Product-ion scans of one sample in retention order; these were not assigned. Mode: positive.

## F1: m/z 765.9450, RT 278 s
strong (>30%): 462.2629 480.2752 498.2884 516.2936
medium (5-30%): 337.2478 463.2670 464.2772 465.2891 481.2766 482.2841 499.2938 500.2874 517.2963
weak (<5%): 269.1815 319.2397 338.2394 358.1951 420.2449 460.2479 466.2962 478.2104 483.2896 484.2980 496.2121 496.2592 514.2861 515.2833 516.2421 518.3101 520.2614 538.3083 569.2372

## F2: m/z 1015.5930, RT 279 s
strong (>30%): 462.2640 480.2750 498.2857 516.2971
medium (5-30%): 337.2482 463.2668 464.2725 481.2785 482.2781 499.2878 500.2956 517.3008 1015.5965
weak (<5%): 465.2802 478.2558 483.2758 496.2729 518.2950 538.2748

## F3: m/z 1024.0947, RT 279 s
strong (>30%): 480.2752 498.2838 516.2957 1015.5911
medium (5-30%): 462.2667 463.2736 464.2690 481.2807 499.2940 500.2941 514.2802 517.2987 518.3013 533.3221 1014.5735 1016.6034 1017.5995
weak (<5%): 160.8311 462.2068 478.2668 482.2986 483.2971 493.1990 496.2633 496.2999 501.2979 509.3219 516.2399 519.3109 534.3351 538.2853 1012.5543 1013.5643 1018.5654 1019.6041 1022.4628

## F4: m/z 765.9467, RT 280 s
strong (>30%): 462.2654 463.2674 480.2756 481.2776 498.2854 516.2952
medium (5-30%): 337.2495 338.2575 464.2755 482.2760 499.2902 500.2919 517.2969 518.3082
weak (<5%): 320.2384 462.1870 465.2812 466.2817 498.2025 538.2842

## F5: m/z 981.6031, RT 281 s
strong (>30%): 462.2649 463.2648 480.2726 498.2850
medium (5-30%): 130.0813 202.1067 245.1652 273.1777 333.1811 337.2484 338.2600 352.1602 353.1188 410.2657 446.2949 447.2844 462.1976 464.2918 464.3924 465.3072 481.2850 482.2686 499.3002 500.2714 501.2799 516.3026 517.3069 633.3118 829.3448 981.6139

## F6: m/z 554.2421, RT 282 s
strong (>30%): 554.2432
medium (5-30%): 148.0007 462.2756 502.2550 518.2151 536.2327 537.2378
weak (<5%): 120.0807 128.1107 160.1172 167.0635 195.1146 211.1502 263.1445 295.1384 395.2561 396.2525 430.2491 465.2667 484.2471 485.2423 516.1787 520.1718 520.2559 533.0999 552.2215

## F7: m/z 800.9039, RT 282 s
strong (>30%): 462.2631 463.2675 480.2752 498.2888 516.2978
medium (5-30%): 159.0817 337.2500 338.2520 464.2705 481.2747 499.2878 500.2876 517.3003 518.2940 533.1821 533.3135 534.3304 538.2786 539.2787 551.1990 552.1984
weak (<5%): 150.0568 166.0721 171.1598 263.1314 319.2430 413.2440 437.2643 464.2032 482.2599 501.2805 516.2446 518.1838 520.1795 523.1852 534.2093

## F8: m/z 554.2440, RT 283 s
strong (>30%): 554.2410
medium (5-30%): 148.0056 462.2579 502.2512 536.2298
weak (<5%): 119.0772 126.0217 135.1199 146.9791 182.1127 226.1695 253.1864 292.0136 304.1938 317.1278 320.2456 337.2502 354.1535 360.2318 365.1429 379.2122 395.2537 408.1350 413.2655 454.9244 484.2331 485.2495 500.2057 503.2619 517.1832 518.1998 520.2796 537.1953 537.2379 538.2890 551.1899

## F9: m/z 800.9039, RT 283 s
strong (>30%): 337.2488 462.2654 463.2690 480.2744
medium (5-30%): 120.0820 156.0777 235.1067 338.2519 464.2661 481.2752 482.2805 498.2928 499.2898 500.2180 516.1901 516.2906 521.2649 533.1901 533.3212 534.1984 535.1888 536.1815 538.2657 551.1977 552.1973
weak (<5%): 136.0770 208.0636 229.1423 465.2791 517.1967 517.2878 520.1843 520.2640 539.2806 549.2070 554.1991

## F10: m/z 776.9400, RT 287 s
strong (>30%): 462.2648 480.2746 498.2848 516.2964
medium (5-30%): 337.2499 463.2697 464.2704 481.2800 482.2776 499.2890 500.2870 517.3020 538.2790
weak (<5%): 338.2539 465.2701 501.2950 518.2999 539.2820

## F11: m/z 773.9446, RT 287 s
strong (>30%): 462.2642 480.2755 498.2855 516.2968
medium (5-30%): 337.2510 463.2674 464.2722 481.2791 499.2896 500.2913 517.3030
weak (<5%): 465.2719 482.2736 518.2970 538.2769

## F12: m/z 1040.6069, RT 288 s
strong (>30%): 462.2622 498.2874 516.2931 533.3206 538.2783 1031.5897 1032.5913
medium (5-30%): 337.2467 463.2722 464.2717 480.2739 482.2740 499.2916 500.2874 517.3005 518.2934 534.3265 535.3181 539.2816 1015.6046 1033.5847 1034.5933 1035.5883 1038.5743
weak (<5%): 479.2627 481.2739 500.2412 505.2059 536.2570 540.2943 1013.6590 1015.5598 1017.5967 1029.5929 1036.6194 1037.5944

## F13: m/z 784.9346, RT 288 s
strong (>30%): 462.2615 480.2740 498.2804 516.2924 538.2782 539.2891
medium (5-30%): 387.2217 413.2626 463.2664 464.2604 481.2806 482.2717 499.2954 500.2961 518.3047 520.2833 533.3214 540.2829
weak (<5%): 147.0739 173.0732 188.1052 262.1271 337.2338 337.2658 338.2619 395.2619 426.3027 460.2549 462.3317 496.2475 502.2661 521.2679 535.3189 541.2821 544.2888 558.2072

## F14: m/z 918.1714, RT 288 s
strong (>30%): 462.2645 463.2619 480.2739 498.2729
medium (5-30%): 120.0850 173.0938 187.0996 199.1831 208.0608 320.2439 338.2564 363.1841 400.2086 404.1941 464.2721 481.2755 499.2906 516.2654 516.2924 517.2885 538.2885 746.4116 747.0672

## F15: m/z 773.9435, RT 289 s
strong (>30%): 462.2661 480.2765 498.2851 516.2971
medium (5-30%): 337.2506 463.2703 464.2659 481.2778 482.2759 499.2896 500.2872 517.2967 538.2732
weak (<5%): 303.1666 338.2570 463.2073 481.2301 483.2821 518.2923

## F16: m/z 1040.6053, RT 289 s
strong (>30%): 462.2675 480.2816 498.2875 516.2975 533.3221 538.2770 1031.5884 1032.5934
medium (5-30%): 337.2466 463.2704 464.2787 481.2661 482.2901 496.2521 499.2845 500.2491 500.2879 517.2980 518.2954 534.3215 535.3265 539.2773 540.2767 1014.6005 1015.5958 1031.6996 1033.5945 1034.5886 1035.5924 1037.5757
weak (<5%): 187.1104 327.3153 520.2689 560.2715 1017.6010 1038.5867

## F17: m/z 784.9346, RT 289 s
strong (>30%): 462.2673 480.2743 498.2903 516.2953 538.2797 539.2776
medium (5-30%): 147.0743 187.1148 228.1308 263.1308 337.2510 413.2762 463.2687 464.2733 481.2773 499.2896 500.2975 517.2977 520.2709 533.3278 540.2862
weak (<5%): 85.0629 99.0516 161.1328 261.1639 319.2382 411.2598 450.1650 462.1443 482.2714 499.2197 502.2495 522.3223 538.2007 541.3000 621.3385

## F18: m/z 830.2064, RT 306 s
strong (>30%): 389.2687 424.3047
medium (5-30%): 343.1955 353.2466 354.2485 371.2565 390.2679 407.2779 425.3072 442.2628 813.5479
weak (<5%): 136.0739 159.0710 159.0896 162.1004 187.1147 188.1036 201.1265 230.1111 260.1071 313.1916 315.2010 335.2331 344.2014 373.2985 414.2713 424.1786 447.2782 462.2607 473.2585 493.7614 502.3043 557.2986 795.5421 814.5499 815.5526

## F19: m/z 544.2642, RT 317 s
strong (>30%): 544.2623
medium (5-30%): 126.0256 177.1331 212.1227 252.1376 267.1136 280.2203 301.0810 315.1546 315.2262 356.2586 358.2142 394.3263 426.1300 444.3186 519.2068 533.1885 542.2518
weak (<5%): 294.2293 526.2452

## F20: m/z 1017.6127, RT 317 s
strong (>30%): 464.2814 482.2927 498.2868 500.3007 501.3044 517.3293 522.2824 999.5959
medium (5-30%): 217.1161 335.1488 368.1975 462.2472 463.2626 465.2833 480.2704 481.2733 483.2920 484.2944 502.3251 504.2632 515.3111 516.2942 518.3251 520.2693 521.2593 522.0132 523.2913 544.2699 969.8579 981.5750 999.6794 1000.5911 1001.6120 1002.5898 1012.0009 1015.5946

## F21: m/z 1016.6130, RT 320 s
strong (>30%): 464.2809 465.2854 482.2930 500.3005 522.2838
medium (5-30%): 120.0819 136.0810 203.1051 229.1499 339.2730 340.2757 462.2610 463.2690 464.2138 466.2778 480.2811 483.2935 484.2873 486.2730 498.2848 499.2885 501.3054 502.3047 503.3156 504.2721 505.2727 517.3246 520.2721 523.2930 544.2591 546.2596 737.3823 999.6057 1002.5896
weak (<5%): 244.0819 545.2604

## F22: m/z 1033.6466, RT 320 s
strong (>30%): 464.2809 482.2917 500.3023 501.3147 522.2853
medium (5-30%): 120.0797 159.0838 187.1250 198.0811 209.0622 263.1173 281.1820 337.2393 384.2271 416.2181 462.2697 463.2659 465.2841 466.3087 483.2982 486.2665 498.2831 499.2915 502.3036 505.2811 506.2963 520.2872 523.2813 524.3062 532.2633 544.2648 999.5963 1000.5901 1002.6024 1021.5910 1022.5839

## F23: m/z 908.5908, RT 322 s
strong (>30%): 464.2812 482.2917 500.3011
medium (5-30%): 465.2823 466.2856 483.2899 501.3018
weak (<5%): 464.2113 502.2973

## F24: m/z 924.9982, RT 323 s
strong (>30%): 500.3001 922.0116
medium (5-30%): 464.2793 480.2778 482.2915 498.2903 501.3015 502.3069 516.2968 517.3332 518.3289 522.2697 908.5859 909.5927 923.0135
weak (<5%): 127.0924 159.0935 203.1378 247.1727 304.0932 321.2011 403.1910 462.2682 466.2809 481.2531 483.2938 484.3023 499.2909 515.2801 519.2155 519.3033 520.2795 544.2666 622.0386 910.6000 921.9290

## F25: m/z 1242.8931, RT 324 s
strong (>30%): 426.3190 817.5814 818.5851 834.6071
medium (5-30%): 355.2579 373.2716 427.3236 819.5894 835.6089 836.6163
weak (<5%): 374.2721 391.2815 428.3237 464.2749 500.2997 799.5803 800.5751 820.5872 839.5543

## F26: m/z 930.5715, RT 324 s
strong (>30%): 522.2844
medium (5-30%): 464.2815 465.2913 472.3448 501.3014 504.2765 508.3608 523.2856 524.2831
weak (<5%): 355.2672 397.2726 454.3242 466.2751 483.2939 484.2866 486.2552 490.3487 491.3502 500.3087 502.3019 505.2740 509.3791 520.2653 525.2881 526.3932

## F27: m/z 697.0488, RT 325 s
strong (>30%): 242.1484 488.2545 559.2936
medium (5-30%): 86.0995 102.0562 143.0806 175.1177 197.1277 215.1351 243.1334 246.1549 314.1685 317.1907 355.2339 356.2307 406.1957 415.2227 431.2355 484.2730 485.2767 489.2549 560.2928 647.3307 672.3759 673.3820
weak (<5%): 201.0819 293.1106 302.1346 337.1993 371.1942 385.2065 432.2375 456.2817 490.2612 561.2954 657.3461

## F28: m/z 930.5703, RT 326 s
strong (>30%): 522.2837 523.2848
medium (5-30%): 464.2812 465.2799 483.2902 490.3513 500.2982 504.2724 508.3618 509.3726 524.2883
weak (<5%): 86.0961 110.0673 114.0726 118.0833 120.0843 137.0733 139.0245 181.1022 343.1980 397.2791 403.3046 426.3240 431.2758 454.3233 455.3247 466.2998 482.2881 484.2834 486.2576 491.3543 501.3031 502.3090 505.2681 517.2355 544.2717

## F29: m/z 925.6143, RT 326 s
strong (>30%): 464.2804 500.3023 922.0116
medium (5-30%): 136.0766 462.2684 465.2870 466.2845 480.2760 482.2935 483.2993 498.2833 501.3065 502.3016 522.2838 544.2635 923.0143 924.0193
weak (<5%): 127.0837 129.1051 149.1364 159.0932 170.1301 200.1399 231.1197 274.1064 355.2664 431.2777 481.2862 486.2641 513.3503 517.3299 520.2874 522.2295 601.3204 921.8880 923.9501

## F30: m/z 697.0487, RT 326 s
strong (>30%): 242.1491 488.2548 559.2932
medium (5-30%): 86.0983 102.0557 115.0879 143.0842 175.1191 197.1290 215.1388 243.1317 246.1483 302.1287 314.1675 317.1900 327.2399 355.2305 356.2111 385.2085 415.2130 471.2422 484.2778 485.2871 489.2579 560.2937 647.3407 672.3741 673.3851
weak (<5%): 143.1185 173.0930 310.2095 342.1979 406.1915 427.2609 431.2386 578.2772

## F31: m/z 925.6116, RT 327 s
strong (>30%): 922.0096 923.0206
medium (5-30%): 464.2714 482.2964 500.2999 501.2949 517.3265 522.2714 908.5870 924.0166
weak (<5%): 136.0708 143.1234 197.0780 201.0878 360.2308 426.3225 465.2932 486.2766 502.3085 516.2786 518.3420 523.3022 544.2618 599.3287 772.3902 834.4285 874.4321 922.4089 922.9222

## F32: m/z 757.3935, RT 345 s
strong (>30%): 184.0725 299.1387 475.1725
medium (5-30%): 135.0021 300.1401 425.2879 583.2518 584.2578 757.4045
weak (<5%): 136.0746 146.1084 162.0956 162.8974 167.0840 169.0910 169.1364 178.0603 183.1491 217.1338 232.1158 240.1349 241.1112 284.1347 298.1261 400.0762 425.2416 445.2159 491.3621 561.2814 736.4549

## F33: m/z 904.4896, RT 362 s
strong (>30%): 490.2896
medium (5-30%): 104.1093 146.9855 431.2191 432.2149 437.1965 491.2980 492.2942
weak (<5%): 120.0756 141.0768 220.0952 227.1630 261.1519 262.0143 284.1427 352.2536 369.3116 453.3047 493.2307 505.2308 525.2082 540.3010 626.3481 679.4227 686.8177 721.0875 846.5113

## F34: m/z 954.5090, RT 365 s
strong (>30%): 540.3029 541.3113
medium (5-30%): 137.0778 184.0737 185.1622 199.1814 216.0631 309.9683 318.2937 337.2860 437.1861 452.1747 476.2752 477.2839 481.2324 482.2367 516.3004 542.3264 564.3135 805.6351 898.4783
weak (<5%): 106.0647 136.0807 172.0703 199.1134 211.1389 213.1619 215.1355 240.0353 308.1986 335.2625 369.1947 490.2862 540.2198 705.1836 922.0226

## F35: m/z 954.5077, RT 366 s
strong (>30%): 540.3058
medium (5-30%): 104.1067 184.0725 335.2521 481.2317 482.2280 516.3005 517.3060 518.3146 541.3063
weak (<5%): 86.0990 132.0782 177.0643 184.1557 195.1075 260.0974 300.8892 500.2743 884.4705

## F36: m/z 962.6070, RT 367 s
strong (>30%): 540.3029
medium (5-30%): 104.1084 481.2305 541.3099 542.3210 543.3304
weak (<5%): 86.0954 105.1069 186.0898 482.2335 564.2958

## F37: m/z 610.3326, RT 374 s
strong (>30%): 337.2729
medium (5-30%): 95.0850 140.0694 158.0813 176.0888 177.0934 184.0700 189.1608 220.0374 236.1725 276.0636 338.2762 339.2906 340.2856 399.3204 457.2285 462.2620
weak (<5%): 84.0853 96.0822 121.1105 122.0511 123.0442 133.0699 134.1022 165.0863 175.1109 201.1648 219.0872 238.0482 271.1531 341.1341 365.2294 367.1655 476.2024 476.3092 556.2975

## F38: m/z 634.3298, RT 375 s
strong (>30%): 361.2711
medium (5-30%): 101.0720 119.0880 122.0629 124.9981 131.0856 133.1024 140.0653 145.0966 158.0797 159.1146 175.1082 176.0847 184.0705 203.1693 220.0371 239.0351 263.1924 270.2357 274.0674 276.0544 313.1228 326.0585 337.2680 338.2759 362.2773 363.2886 457.2263 457.3227 458.3354 459.3237 502.2874 516.3111 522.1383 522.2541 523.2583

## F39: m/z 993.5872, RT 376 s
strong (>30%): 184.0718 337.2715 516.3042 517.3111 520.3371
medium (5-30%): 104.1071 132.0759 338.2703 457.2328 458.2494 478.2924 494.3231 495.3236 497.3230 500.2707 501.2764 518.3054 521.3358 543.3204 823.1339
weak (<5%): 165.1721 185.0717 247.0110 308.1760 326.1263 417.2423 443.3005 476.3148 480.2924 496.3176 516.2543 519.3312 574.2713 640.1748 657.2404

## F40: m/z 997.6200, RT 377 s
strong (>30%): 184.0727 520.3388
medium (5-30%): 185.0771 494.3202 521.3432 522.3448
weak (<5%): 495.3305 500.2755 502.3311 516.3157 524.2752 542.3254

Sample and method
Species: Mus musculus
MS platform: maXis 4G
Material: duodenum
Treatment: vehicle
Extract: methanol-water (7:3)
Dataset: Bile acids gavage experiment
Repository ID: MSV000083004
